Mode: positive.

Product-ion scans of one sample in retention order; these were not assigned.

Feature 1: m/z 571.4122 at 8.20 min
strong (>30%): 173.1534 214.1551 185.1346 115.1100 81.0290 117.0896 231.1961 243.1763
medium (5-30%): 175.1327 233.1752

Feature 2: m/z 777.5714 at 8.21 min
strong (>30%): 777.5716
weak (<5%): 773.6230

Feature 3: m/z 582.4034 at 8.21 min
strong (>30%): 582.4029
weak (<5%): 115.1102 173.1537 214.1550 580.4274 579.9180 185.1348 243.1778

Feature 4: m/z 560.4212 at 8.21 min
strong (>30%): 117.0896 115.1102 175.1319 173.1532
medium (5-30%): 233.1742 115.0742 101.0945 174.1550 118.0924 176.1345

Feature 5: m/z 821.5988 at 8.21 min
strong (>30%): 821.5978
weak (<5%): 819.5735 817.6312 184.0702 818.6841 818.6282

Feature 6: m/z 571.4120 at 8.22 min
strong (>30%): 214.1552 173.1531 185.1342 115.1103 81.0288 231.1953 117.0900 243.1754
medium (5-30%): 175.1328 272.1963

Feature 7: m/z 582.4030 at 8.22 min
strong (>30%): 582.4028
weak (<5%): 214.1551 115.1106 173.1528 185.1340 243.1750 81.0293 580.4281 579.9281 272.1990

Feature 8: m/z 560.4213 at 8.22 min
strong (>30%): 117.0897 175.1320 115.1103 173.1534
medium (5-30%): 233.1743 101.0942 291.2168 115.0732 118.0935 99.0787

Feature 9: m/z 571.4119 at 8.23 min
strong (>30%): 173.1534 214.1556 185.1341 115.1104 81.0289 231.1955 117.0897 243.1762
medium (5-30%): 175.1322 233.1751

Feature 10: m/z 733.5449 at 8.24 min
strong (>30%): 733.5447
weak (<5%): 731.4699

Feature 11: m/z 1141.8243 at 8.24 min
strong (>30%): 1141.8236
weak (<5%): 1137.8751 1138.8723

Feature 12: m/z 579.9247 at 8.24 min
strong (>30%): 214.1546 173.1530 115.1104 579.9239 185.1347 243.1756 272.1979
medium (5-30%): 571.4089 231.1946 571.9166

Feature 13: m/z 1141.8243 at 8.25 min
strong (>30%): 1141.8248
weak (<5%): 1137.8698

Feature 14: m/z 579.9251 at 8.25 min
strong (>30%): 173.1536 214.1550 115.1108 243.1759 579.9235 185.1340 272.1971 81.0296 231.1945
medium (5-30%): 117.0894

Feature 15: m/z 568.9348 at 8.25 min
strong (>30%): 173.1533 115.1106 214.1554 185.1339 81.0290 117.0897 231.1956
medium (5-30%): 243.1767 175.1323 233.1741

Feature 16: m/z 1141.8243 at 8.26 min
strong (>30%): 1141.8247
weak (<5%): 1137.8743 1138.8765

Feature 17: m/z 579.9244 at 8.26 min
strong (>30%): 214.1557 173.1528 115.1105 579.9255 243.1766 185.1340 272.1971
medium (5-30%): 81.0288 231.1951 571.4131

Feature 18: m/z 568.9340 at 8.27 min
strong (>30%): 173.1534 115.1106 214.1551 185.1343 81.0290 117.0901 231.1955
medium (5-30%): 243.1764 175.1327 429.2817

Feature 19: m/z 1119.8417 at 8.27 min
strong (>30%): 173.1533 115.1105 231.1956
medium (5-30%): 289.2375 1119.8425 347.2794 117.0895 232.1983 175.1321 405.3191

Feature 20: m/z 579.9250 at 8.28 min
strong (>30%): 214.1559 115.1108 243.1756 173.1534 579.9245 185.1334 272.1969
medium (5-30%): 231.1962 81.0288 301.2175

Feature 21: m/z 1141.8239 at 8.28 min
strong (>30%): 1141.8241
weak (<5%): 1137.8696

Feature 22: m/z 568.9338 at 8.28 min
strong (>30%): 173.1534 214.1553 115.1106 185.1341 81.0289 117.0894 231.1961
medium (5-30%): 243.1761 233.1747 175.1328

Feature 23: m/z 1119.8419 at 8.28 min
strong (>30%): 173.1533 115.1101 231.1967
medium (5-30%): 289.2361 1119.8429 347.2802 174.1564 117.0901 101.0950 232.1999

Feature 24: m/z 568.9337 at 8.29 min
strong (>30%): 173.1531 214.1554 115.1103 185.1341 81.0290 117.0897 231.1954
medium (5-30%): 243.1763 175.1325 233.1748

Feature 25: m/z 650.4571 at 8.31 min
strong (>30%): 206.1390 647.4968 157.1222 81.0286 177.1173 582.4025 647.4313 648.5068
medium (5-30%): 235.1620 583.4048

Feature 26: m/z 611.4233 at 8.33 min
strong (>30%): 611.4238
weak (<5%): 582.3961 609.4056 582.9037 115.1130 173.1543 609.9086 608.9574 608.3848 601.4385

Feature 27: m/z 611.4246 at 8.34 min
strong (>30%): 611.4234
weak (<5%): 609.4371 243.1808 115.1091 214.1519 608.9553 117.0895 582.9030 233.1725 231.1931

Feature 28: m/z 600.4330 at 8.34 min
strong (>30%): 173.1537 185.1340 115.1097 214.1564 81.0285 117.0899 231.1963 243.1759
medium (5-30%): 597.4017 289.2374

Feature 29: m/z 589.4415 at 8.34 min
strong (>30%): 117.0899 175.1331 115.1103 173.1529
medium (5-30%): 233.1738 291.2159 589.4376 115.0736 118.0924 176.1339

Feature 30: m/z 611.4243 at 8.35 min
strong (>30%): 611.4230
weak (<5%): 115.1125 243.1734 609.4508 608.9456 214.1553 173.1522 272.1992 81.0287 185.1314

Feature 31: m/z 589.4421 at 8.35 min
strong (>30%): 117.0900 175.1329 115.1109 173.1521
medium (5-30%): 233.1761 115.0744 174.1431 99.0794 291.2154 589.4354

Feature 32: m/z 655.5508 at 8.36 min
strong (>30%): 339.2888 337.2746 601.5214 602.5198 619.5307
medium (5-30%): 340.2939 338.2746 620.5293 647.9354 653.4734

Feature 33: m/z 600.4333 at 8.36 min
strong (>30%): 214.1552 173.1530 185.1344 115.1103 81.0289 243.1765 231.1958 117.0897
medium (5-30%): 272.1979 175.1327

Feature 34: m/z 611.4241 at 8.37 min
strong (>30%): 611.4237
weak (<5%): 608.9446 214.1558 609.4489 173.1520 115.1097 185.1327 231.1947 81.0288 272.1959

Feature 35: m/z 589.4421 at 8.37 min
strong (>30%): 117.0899 115.1104 175.1322 173.1535 233.1754
medium (5-30%): 291.2177 101.0944 115.0747 99.0790 118.0945

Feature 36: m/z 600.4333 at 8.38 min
strong (>30%): 214.1551 173.1533 185.1340 115.1105 81.0286 243.1761 231.1953 117.0898
medium (5-30%): 272.1969 175.1324

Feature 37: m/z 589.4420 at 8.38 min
strong (>30%): 117.0898 175.1323 115.1105 173.1531
medium (5-30%): 233.1743 291.2160 101.0939 115.0735 176.1349 99.0789

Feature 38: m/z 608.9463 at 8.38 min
strong (>30%): 608.9447 214.1552 115.1105 173.1531 243.1770 272.1981 185.1334
medium (5-30%): 301.2182 81.0280 600.4308

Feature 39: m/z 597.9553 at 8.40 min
strong (>30%): 173.1531 214.1553 185.1342 115.1105 81.0289 243.1762 117.0893 231.1951
medium (5-30%): 272.1971 233.1749

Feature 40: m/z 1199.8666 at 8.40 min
strong (>30%): 1199.8668
weak (<5%): 1195.9170 1196.9188

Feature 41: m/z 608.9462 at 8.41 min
strong (>30%): 608.9469 214.1551 173.1531 243.1771 115.1104 272.1971 185.1340
medium (5-30%): 301.2184 600.4321 231.1964

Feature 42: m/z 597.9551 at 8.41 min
strong (>30%): 173.1534 115.1106 214.1552 185.1344 81.0289 117.0899 231.1956 243.1763
medium (5-30%): 272.1978 233.1743

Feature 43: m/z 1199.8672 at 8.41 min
strong (>30%): 1199.8679
weak (<5%): 1195.9133 1196.9191

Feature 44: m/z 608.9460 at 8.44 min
strong (>30%): 608.9455 214.1550 173.1531 243.1758 115.1105 272.1976 185.1334
medium (5-30%): 301.2183 81.0291 600.4343

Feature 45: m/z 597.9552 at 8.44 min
strong (>30%): 173.1534 214.1552 185.1342 115.1106 81.0290 243.1767 117.0897 231.1957
medium (5-30%): 272.1968 233.1742

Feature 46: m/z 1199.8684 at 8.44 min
strong (>30%): 1199.8676
weak (<5%): 1195.9208 1196.9192

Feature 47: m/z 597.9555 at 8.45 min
strong (>30%): 214.1554 173.1533 185.1341 115.1104 81.0289 243.1764 231.1954 117.0898
medium (5-30%): 272.1976 289.2380

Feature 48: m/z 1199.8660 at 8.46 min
strong (>30%): 1199.8674
weak (<5%): 1195.9136 1197.8519 1196.9131

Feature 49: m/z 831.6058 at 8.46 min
strong (>30%): 117.0897 233.1735 175.1333 349.2602 184.0724 291.2155
medium (5-30%): 831.6061 829.5778 115.0682 407.2978

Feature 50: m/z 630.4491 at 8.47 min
strong (>30%): 173.1538 115.1105 214.1555 185.1335
medium (5-30%): 117.0904 231.1959 243.1779 272.1981 81.0287 101.0945

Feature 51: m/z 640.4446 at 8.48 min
strong (>30%): 640.4456
medium (5-30%): 611.4211 611.9232 638.4719
weak (<5%): 612.4292 243.1761 272.2029 637.9620 637.4559 175.1353

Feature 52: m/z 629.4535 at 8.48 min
strong (>30%): 115.1105 173.1524 214.1564 185.1320 243.1759 81.0280
medium (5-30%): 272.1957 231.1956 117.0893 101.0962

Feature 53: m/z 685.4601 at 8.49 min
strong (>30%): 685.4630
medium (5-30%): 611.9236 683.4893 677.4583 663.4286 547.3442 676.9474 269.1682 371.2430 373.2185

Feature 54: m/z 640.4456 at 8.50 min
strong (>30%): 640.4444
weak (<5%): 638.4641 611.9246 637.9661 611.4252 214.1537 173.1546 272.1977 115.1128 185.1327

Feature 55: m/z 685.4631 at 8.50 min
strong (>30%): 685.4578 676.4614
medium (5-30%): 431.2604 676.9556 683.4881 677.4606 611.9229 373.2154 231.1990 115.1105

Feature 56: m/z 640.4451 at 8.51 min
strong (>30%): 640.4453
weak (<5%): 637.9658 638.4695 243.1730 115.1097 173.1554 214.1547 272.1985 117.0880 611.4236

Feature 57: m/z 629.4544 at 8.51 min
strong (>30%): 214.1544 173.1526 185.1344 115.1103 243.1754 81.0283 117.0895 231.1956
medium (5-30%): 272.1971 175.1323

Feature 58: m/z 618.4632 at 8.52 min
strong (>30%): 117.0897 175.1323 115.1104 173.1535 540.0057 233.1751
medium (5-30%): 393.9677 475.9927 291.2158 331.9524

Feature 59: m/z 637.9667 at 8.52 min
strong (>30%): 637.9684 214.1558 173.1539 243.1764 115.1095 272.1967
medium (5-30%): 185.1351 629.4551 231.1969 174.1597

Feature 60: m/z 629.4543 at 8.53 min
strong (>30%): 214.1553 173.1535 115.1104 185.1337 243.1760 81.0289 231.1944
medium (5-30%): 117.0891 272.1971 175.1323

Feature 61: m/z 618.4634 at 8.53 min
strong (>30%): 117.0898 115.1101 175.1323 173.1527 233.1744 540.0055
medium (5-30%): 477.9888 558.0159 101.0945 291.2163

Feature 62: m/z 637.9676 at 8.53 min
strong (>30%): 637.9659 214.1553 173.1537 243.1762 115.1101 272.1960
medium (5-30%): 185.1337 629.4575 81.0290 117.0896

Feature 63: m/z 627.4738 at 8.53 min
strong (>30%): 214.1551 173.1528 185.1342 115.1103 81.0288 243.1756 231.1956
medium (5-30%): 272.1965 117.0899 301.2168

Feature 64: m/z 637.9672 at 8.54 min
strong (>30%): 637.9677 214.1542 173.1526 243.1765 115.1105
medium (5-30%): 272.1962 185.1338 629.4556 629.9596 117.0890

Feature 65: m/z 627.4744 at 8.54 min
strong (>30%): 214.1554 173.1532 115.1104 185.1343 243.1762 81.0290 231.1950 117.0895
medium (5-30%): 272.1964 429.2831

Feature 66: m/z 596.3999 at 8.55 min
strong (>30%): 596.3973
medium (5-30%): 173.1517 214.1519 115.1113 185.1333 282.2807 117.0885 231.1961 81.0290 233.1735

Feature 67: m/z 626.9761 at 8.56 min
strong (>30%): 173.1533 214.1549 115.1104 185.1341 81.0289 243.1765 117.0897 231.1949
medium (5-30%): 272.1963 429.2816

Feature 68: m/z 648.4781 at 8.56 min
strong (>30%): 117.0897 175.1323 115.1109 173.1506 233.1752 646.4227
medium (5-30%): 291.2193 465.3374 231.1948 101.0951

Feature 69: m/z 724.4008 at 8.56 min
strong (>30%): 640.4455 640.9467 641.4454
medium (5-30%): 641.9438
weak (<5%): 721.5067 641.1400

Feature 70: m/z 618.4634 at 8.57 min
strong (>30%): 117.0899 175.1326 115.1105 173.1534 233.1750
medium (5-30%): 291.2166 115.0745 101.0945 174.1536 99.0786

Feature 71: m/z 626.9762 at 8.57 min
strong (>30%): 173.1534 214.1553 115.1105 185.1343 81.0288 243.1762 117.0896 231.1952
medium (5-30%): 272.1974 233.1749

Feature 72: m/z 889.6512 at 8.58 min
strong (>30%): 117.0913 175.1331 233.1772 889.6392 640.9483
medium (5-30%): 640.4440 291.2094 176.1375 407.2950 887.6167

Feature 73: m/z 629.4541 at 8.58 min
strong (>30%): 214.1553 185.1342 173.1534 115.1105 243.1761 81.0288
medium (5-30%): 231.1954 272.1974 117.0897 233.1747

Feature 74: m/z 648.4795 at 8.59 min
strong (>30%): 117.0895 173.1524 115.1106 175.1330 233.1766
medium (5-30%): 646.4230 291.2164 101.0957 174.1485 231.1956

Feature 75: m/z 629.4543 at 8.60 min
strong (>30%): 214.1552 173.1533 185.1340 115.1103 243.1762 81.0289
medium (5-30%): 231.1955 272.1970 117.0900 233.1745

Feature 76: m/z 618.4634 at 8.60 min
strong (>30%): 117.0898 175.1327 115.1105 173.1531 233.1747
medium (5-30%): 291.2166 115.0744 101.0945 174.1528 349.2589

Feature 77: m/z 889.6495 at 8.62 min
strong (>30%): 175.1337 233.1742 889.6406 117.0914 640.4476 641.4474 640.9520 349.2580
medium (5-30%): 234.1798 115.0735

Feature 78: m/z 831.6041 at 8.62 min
strong (>30%): 117.0879 175.1334 233.1748 831.5950 640.4527
medium (5-30%): 407.2980 640.9475 115.0732 349.2503 360.2551

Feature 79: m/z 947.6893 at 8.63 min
strong (>30%): 117.0901 175.1315 233.1753 349.2534
medium (5-30%): 947.6871 640.4462 407.3015 523.3841 291.2129 465.3496

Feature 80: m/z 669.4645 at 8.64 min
strong (>30%): 669.4670 640.4432
medium (5-30%): 640.9485 667.4905 214.1541 641.4434
weak (<5%): 173.1549 666.9838 243.1720 231.2002

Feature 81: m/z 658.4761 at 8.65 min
strong (>30%): 173.1520 115.1098 214.1551 243.1756 117.0891 185.1335 272.1969
medium (5-30%): 81.0285 175.1339 231.1964

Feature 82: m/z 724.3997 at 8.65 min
strong (>30%): 640.4446 640.9451 641.4459
medium (5-30%): 641.9505
weak (<5%): 642.4368 721.5080 721.0001 129.0912 641.3814

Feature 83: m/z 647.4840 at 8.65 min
strong (>30%): 117.0897 115.1107 173.1531 175.1326 233.1762
medium (5-30%): 291.2203 234.1777 231.1921 350.2594 99.0794

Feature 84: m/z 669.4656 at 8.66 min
strong (>30%): 669.4655
medium (5-30%): 640.4420 640.9457
weak (<5%): 666.9868 667.4886 173.1541 641.4496 214.1555 330.2384 272.1961

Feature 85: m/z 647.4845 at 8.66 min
strong (>30%): 117.0894 115.1101 175.1333 173.1544 233.1741
medium (5-30%): 291.2144 101.0931 115.0737 99.0774 647.4896

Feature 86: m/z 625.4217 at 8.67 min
strong (>30%): 622.0285
medium (5-30%): 623.0313 173.1536 214.1553 115.1105 185.1340 625.4209 540.0046 81.0285 117.0893

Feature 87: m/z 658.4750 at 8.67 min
strong (>30%): 173.1532 214.1553 115.1102 243.1761 185.1342 81.0286 272.1966
medium (5-30%): 117.0902 231.1957 301.2173

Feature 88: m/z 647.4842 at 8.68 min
strong (>30%): 117.0896 173.1530 115.1110 175.1331 233.1749
medium (5-30%): 101.0941 291.2168 115.0745 231.1958 118.0919

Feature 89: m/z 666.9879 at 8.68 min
strong (>30%): 666.9880 214.1547 243.1766 173.1529 115.1105
medium (5-30%): 272.1946 640.4467 301.2211 185.1365 640.9346

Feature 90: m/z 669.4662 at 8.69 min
strong (>30%): 669.4659
weak (<5%): 666.9870 667.4894 214.1559 243.1752 173.1532 115.1104 272.1980

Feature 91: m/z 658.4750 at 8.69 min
strong (>30%): 214.1546 173.1532 115.1100 185.1334 243.1765 81.0289
medium (5-30%): 272.1968 117.0900 231.1951 233.1736

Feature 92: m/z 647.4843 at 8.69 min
strong (>30%): 117.0896 115.1106 173.1536 175.1322 233.1743
medium (5-30%): 291.2152 101.0945 115.0748 349.2566 118.0918

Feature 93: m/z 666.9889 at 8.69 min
strong (>30%): 666.9878 173.1521 243.1752 214.1551 115.1101
medium (5-30%): 185.1345 231.1932 301.2196 81.0295 272.6968

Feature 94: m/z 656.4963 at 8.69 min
strong (>30%): 214.1554 173.1534 185.1340 115.1098 243.1768 81.0292 117.0902 272.1983 231.1952
medium (5-30%): 301.2183

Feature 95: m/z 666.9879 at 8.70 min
strong (>30%): 666.9869
medium (5-30%): 115.1102 214.1546 243.1765 173.1540 272.1961 185.1347 301.2183 658.9727 658.4829

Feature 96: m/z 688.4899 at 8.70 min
strong (>30%): 173.1535 115.1105 214.1543
medium (5-30%): 185.1347 101.0952 243.1748 231.1951 272.1954 685.5136 117.0903

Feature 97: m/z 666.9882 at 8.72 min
strong (>30%): 666.9870 214.1554 243.1770
medium (5-30%): 173.1529 272.1978 115.1108 185.1337 272.6998 301.2169 658.4748

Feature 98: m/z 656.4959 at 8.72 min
strong (>30%): 214.1550 173.1531 115.1105 185.1342 243.1763 81.0289
medium (5-30%): 231.1954 117.0900 272.1975 429.2821

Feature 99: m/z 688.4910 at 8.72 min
strong (>30%): 173.1528 115.1100 243.1775 214.1552
medium (5-30%): 117.0900 185.1337 272.1973 81.0283 301.2180 101.0942

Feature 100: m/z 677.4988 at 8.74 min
strong (>30%): 117.0898 173.1529 115.1096 175.1329 233.1730
medium (5-30%): 231.1954 349.2594 101.0938 291.2099 203.1635

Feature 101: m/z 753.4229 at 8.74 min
strong (>30%): 669.4662 669.9684 670.4688
medium (5-30%): 670.9695
weak (<5%): 671.4708

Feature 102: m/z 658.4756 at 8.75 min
strong (>30%): 214.1554 173.1534 185.1344 243.1764 115.1106 81.0288
medium (5-30%): 272.1974 231.1957 117.0899 301.2181

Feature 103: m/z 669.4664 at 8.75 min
strong (>30%): 669.4667
weak (<5%): 666.9900 667.4902 214.1553 173.1535 243.1771 115.1108 272.1974 185.1346

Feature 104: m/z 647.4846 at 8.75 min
strong (>30%): 117.0899 115.1106 173.1535 175.1327 233.1747
medium (5-30%): 291.2165 115.0739 231.1951 101.0945 174.1514

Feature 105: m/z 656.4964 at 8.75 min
strong (>30%): 214.1554 173.1534 185.1342 115.1105 243.1764 81.0291
medium (5-30%): 231.1955 117.0899 272.1976 233.1750

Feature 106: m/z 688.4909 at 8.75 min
strong (>30%): 173.1526 115.1104 243.1762 214.1559
medium (5-30%): 117.0892 272.1974 185.1353 231.1948 301.2184 81.0294

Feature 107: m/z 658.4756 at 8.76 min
strong (>30%): 214.1553 173.1534 185.1343 243.1763 115.1106 81.0290
medium (5-30%): 272.1972 231.1960 117.0897 301.2179

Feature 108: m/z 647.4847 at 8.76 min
strong (>30%): 117.0897 115.1105 175.1325 173.1532 233.1746
medium (5-30%): 291.2172 101.0942 115.0739 231.1948 174.1514

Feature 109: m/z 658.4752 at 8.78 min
strong (>30%): 214.1556 173.1534 185.1343 243.1767 115.1105 81.0290
medium (5-30%): 272.1975 231.1957 117.0898 301.2183

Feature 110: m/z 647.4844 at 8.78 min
strong (>30%): 117.0898 115.1105 175.1328 173.1534 233.1748
medium (5-30%): 291.2173 115.0739 101.0947 174.1532 231.1957

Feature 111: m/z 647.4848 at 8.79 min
strong (>30%): 117.0898 173.1533 175.1326 115.1105 233.1749
medium (5-30%): 291.2171 115.0739 101.0946 231.1953 174.1511

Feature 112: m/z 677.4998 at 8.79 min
strong (>30%): 173.1537 115.1105 117.0896 175.1329 233.1748
medium (5-30%): 291.2156 101.0945 231.1953 203.1628 675.9467

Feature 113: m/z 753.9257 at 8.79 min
strong (>30%): 669.4662 669.9681 670.4692
medium (5-30%): 670.9741
weak (<5%): 671.4691

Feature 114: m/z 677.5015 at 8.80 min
strong (>30%): 173.1539 117.0902 115.1102 175.1322 233.1752
medium (5-30%): 231.1947 291.2155 101.0953 174.1527 675.4458

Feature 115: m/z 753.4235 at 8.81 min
strong (>30%): 669.4654 669.9684
medium (5-30%): 670.4692 670.9739
weak (<5%): 749.5228 671.4644

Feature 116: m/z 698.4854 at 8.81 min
strong (>30%): 698.4825 669.4631 669.9666
medium (5-30%): 670.4689 696.5095 173.1476 115.1082 670.9772 696.5886
weak (<5%): 695.5018

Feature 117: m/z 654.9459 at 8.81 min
strong (>30%): 173.1533 214.1553 115.1107 185.1341 81.0291 243.1766 117.0903 231.1962
medium (5-30%): 272.1969 175.1329

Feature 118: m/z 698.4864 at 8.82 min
strong (>30%): 698.4872
medium (5-30%): 669.4661 669.9692 696.5115 670.4677
weak (<5%): 696.0076 670.9800 173.1553 185.1329 243.1772
